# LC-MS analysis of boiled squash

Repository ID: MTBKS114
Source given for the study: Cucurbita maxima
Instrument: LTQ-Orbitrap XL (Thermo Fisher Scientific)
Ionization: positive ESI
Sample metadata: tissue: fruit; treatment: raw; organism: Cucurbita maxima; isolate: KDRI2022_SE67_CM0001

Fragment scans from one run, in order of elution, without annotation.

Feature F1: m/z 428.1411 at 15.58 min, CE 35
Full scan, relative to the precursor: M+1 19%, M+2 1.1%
```text
134.9804 = 789
152.0352 = 9999
```

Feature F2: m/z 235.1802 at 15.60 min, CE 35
```text
86.0391 = 9999
87.0963 = 509
```

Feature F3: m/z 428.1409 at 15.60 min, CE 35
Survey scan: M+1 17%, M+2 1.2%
```text
135.0446 = 774
152.0291 = 9999
153.1409 = 413
```

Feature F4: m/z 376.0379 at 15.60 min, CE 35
```text
307.9460 = 9999
308.9824 = 644
```

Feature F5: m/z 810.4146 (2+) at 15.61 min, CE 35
```text
308.2156 = 236
456.2096 = 219
538.1472 = 209
665.9916 = 1495
679.7866 = 4006
680.3999 = 996
722.5272 = 1243
727.6998 = 492
736.4831 = 9999
787.9769 = 1857
792.8669 = 489
793.5585 = 565
801.6665 = 614
994.3019 = 467
1065.3994 = 999
1066.3784 = 236
1136.5455 = 202
1164.4886 = 2522
1165.5557 = 526
1221.5027 = 1282
1222.6063 = 258
1358.5087 = 210
```

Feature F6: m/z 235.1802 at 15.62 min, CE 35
```text
86.0577 = 9999
87.0612 = 514
```

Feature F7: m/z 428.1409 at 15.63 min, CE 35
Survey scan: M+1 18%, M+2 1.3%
```text
134.9778 = 821
152.0244 = 9999
153.0616 = 394
```

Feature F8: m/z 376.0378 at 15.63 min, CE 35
```text
307.9386 = 9999
309.0728 = 478
```

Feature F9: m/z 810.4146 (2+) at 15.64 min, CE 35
```text
308.2737 = 298
456.1829 = 212
665.9788 = 1470
679.9648 = 5444
722.5094 = 1487
727.3478 = 307
727.9524 = 426
736.4757 = 9999
788.0839 = 1832
792.7352 = 274
793.4612 = 564
801.6650 = 780
994.3621 = 406
1065.3926 = 1042
1066.5076 = 331
1164.4806 = 2467
1165.4814 = 666
1221.4744 = 1028
1222.5660 = 257
```

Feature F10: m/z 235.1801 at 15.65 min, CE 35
```text
86.0277 = 9999
87.1341 = 589
```

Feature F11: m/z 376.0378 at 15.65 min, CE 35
```text
307.9562 = 9999
308.9143 = 518
```

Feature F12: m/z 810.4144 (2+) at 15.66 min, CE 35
```text
308.1703 = 211
666.0921 = 1326
666.9405 = 274
680.0407 = 5224
680.9800 = 796
722.6321 = 1199
723.3752 = 200
727.7205 = 508
736.5227 = 9999
737.4490 = 1642
788.1310 = 1744
788.9937 = 282
793.1990 = 733
793.9682 = 230
994.3845 = 419
995.4318 = 271
1065.4086 = 953
1066.4510 = 479
1164.4712 = 1899
1165.5125 = 1229
1166.4458 = 290
1221.4360 = 996
1222.5571 = 514
1223.5935 = 200
```

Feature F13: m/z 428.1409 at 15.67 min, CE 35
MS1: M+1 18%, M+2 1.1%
```text
135.0070 = 726
152.0076 = 9999
```

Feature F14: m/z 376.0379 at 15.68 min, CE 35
```text
308.0014 = 9999
```

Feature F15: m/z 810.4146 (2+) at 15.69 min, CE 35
```text
308.2200 = 297
421.1761 = 221
439.1818 = 234
456.2134 = 309
538.2769 = 270
555.3226 = 226
665.8953 = 1079
666.5370 = 1110
671.1353 = 284
680.0294 = 7421
680.9976 = 1289
722.5787 = 2042
723.4578 = 431
727.6342 = 643
728.5898 = 294
736.3901 = 9999
737.0297 = 7768
788.0795 = 2517
789.0081 = 307
793.1708 = 1130
793.9929 = 388
994.4396 = 710
995.4432 = 243
1065.4623 = 1118
1066.4224 = 580
1164.4457 = 2756
1165.4634 = 1797
1166.4663 = 513
1221.5585 = 1217
1222.5647 = 834
1358.5533 = 225
```

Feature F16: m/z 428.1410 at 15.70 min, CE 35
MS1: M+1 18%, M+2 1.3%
```text
134.9874 = 879
152.0548 = 9999
369.2339 = 214
```

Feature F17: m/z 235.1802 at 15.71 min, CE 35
```text
86.0432 = 9999
87.1069 = 499
```

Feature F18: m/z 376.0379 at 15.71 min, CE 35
```text
307.9176 = 9999
308.9765 = 214
```

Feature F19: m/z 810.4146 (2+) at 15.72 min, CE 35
```text
308.2052 = 447
456.2464 = 225
626.3885 = 228
666.0784 = 1872
666.9628 = 227
679.8262 = 4672
680.4803 = 3906
681.6876 = 252
722.3105 = 964
722.9605 = 1029
727.9470 = 1081
736.3781 = 9999
737.0255 = 6166
787.7858 = 1297
788.4844 = 1367
792.8065 = 387
793.6494 = 929
994.4072 = 541
995.4250 = 364
1065.4536 = 1437
1066.4712 = 663
1136.4309 = 202
1164.4855 = 2890
1165.5248 = 1745
1166.5312 = 421
1221.4906 = 1352
1222.4615 = 696
1223.5737 = 282
```

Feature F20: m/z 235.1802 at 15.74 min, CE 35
```text
86.0281 = 9999
87.0768 = 450
```

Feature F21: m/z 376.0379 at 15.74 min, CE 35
```text
307.9513 = 9999
309.0179 = 698
```

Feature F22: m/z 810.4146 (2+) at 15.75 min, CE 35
```text
308.2505 = 489
421.3173 = 252
456.2093 = 327
538.2421 = 340
555.3068 = 215
626.3611 = 232
665.8160 = 1260
666.5426 = 1614
671.1871 = 300
679.7912 = 5122
680.4931 = 4379
681.5157 = 245
722.3916 = 1113
723.0436 = 1225
727.6866 = 946
728.5554 = 246
736.2789 = 9999
737.0195 = 8861
788.0726 = 2524
788.9808 = 562
792.7090 = 288
793.4725 = 902
794.1631 = 487
994.4061 = 606
995.4482 = 348
1065.3893 = 1343
1066.4211 = 722
1136.6772 = 230
1164.4576 = 3125
1165.4912 = 1963
1166.4213 = 554
1221.4834 = 1339
1222.5061 = 870
1223.4558 = 359
1358.5210 = 236
1359.4603 = 210
```

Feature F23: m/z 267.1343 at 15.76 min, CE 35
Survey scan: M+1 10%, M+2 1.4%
```text
121.0525 = 9999
138.0155 = 7929
221.0954 = 1244
250.1240 = 9423
```

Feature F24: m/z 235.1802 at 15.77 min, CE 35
```text
86.0332 = 9999
87.0958 = 568
```

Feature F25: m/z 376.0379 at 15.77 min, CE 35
```text
307.9167 = 9999
309.0236 = 530
```

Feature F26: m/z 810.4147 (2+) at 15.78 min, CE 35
```text
308.1875 = 368
456.2688 = 289
538.1663 = 224
555.2153 = 238
666.0714 = 2297
666.9392 = 402
671.3505 = 275
680.0203 = 8207
681.0093 = 1204
722.5966 = 1810
723.4933 = 420
727.6177 = 630
728.5029 = 420
736.3560 = 9999
737.0444 = 7197
787.7863 = 1366
788.3929 = 1054
789.0340 = 422
792.7492 = 345
793.5775 = 965
801.4539 = 264
994.3140 = 597
995.3254 = 288
1065.4147 = 1177
1066.3879 = 564
1067.5286 = 235
1163.8666 = 244
1164.4666 = 2932
1165.5166 = 1743
1166.5542 = 534
1221.4492 = 1335
1222.5552 = 890
1223.3937 = 249
1358.6454 = 265
```

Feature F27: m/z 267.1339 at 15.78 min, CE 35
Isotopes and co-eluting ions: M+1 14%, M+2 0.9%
```text
121.0285 = 9999
138.0258 = 7494
221.1210 = 1148
250.1220 = 9213
```

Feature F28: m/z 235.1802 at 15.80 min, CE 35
```text
86.0410 = 9999
87.0789 = 517
```

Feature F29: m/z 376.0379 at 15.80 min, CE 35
```text
307.9602 = 9999
308.9673 = 440
```

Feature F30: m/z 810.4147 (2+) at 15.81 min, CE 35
```text
308.2324 = 273
456.2321 = 205
555.3007 = 219
666.1205 = 1510
679.7818 = 2761
680.4019 = 2208
681.0231 = 549
722.5771 = 1230
723.5020 = 229
727.7117 = 543
736.5453 = 9999
737.4190 = 1506
788.0798 = 1501
789.1298 = 262
793.1103 = 748
794.0212 = 343
994.4328 = 404
995.5091 = 243
1065.4025 = 832
1066.4314 = 379
1164.4707 = 2101
1165.4567 = 1179
1166.4788 = 301
1221.4849 = 853
1222.4958 = 420
```
